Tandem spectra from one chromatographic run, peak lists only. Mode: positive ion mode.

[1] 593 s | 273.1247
127.0156 <26> 203.0469 <999> 273.1252 <225>

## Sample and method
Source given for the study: environmental samples
MS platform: Q Exactive
Preparation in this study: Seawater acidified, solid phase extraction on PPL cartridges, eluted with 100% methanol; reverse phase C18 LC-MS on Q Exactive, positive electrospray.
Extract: solid phase extraction (PPL), methanol
Setting: oxycline
Material: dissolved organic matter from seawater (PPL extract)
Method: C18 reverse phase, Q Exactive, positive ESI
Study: Lab ETNP 2017 and 2018
MassIVE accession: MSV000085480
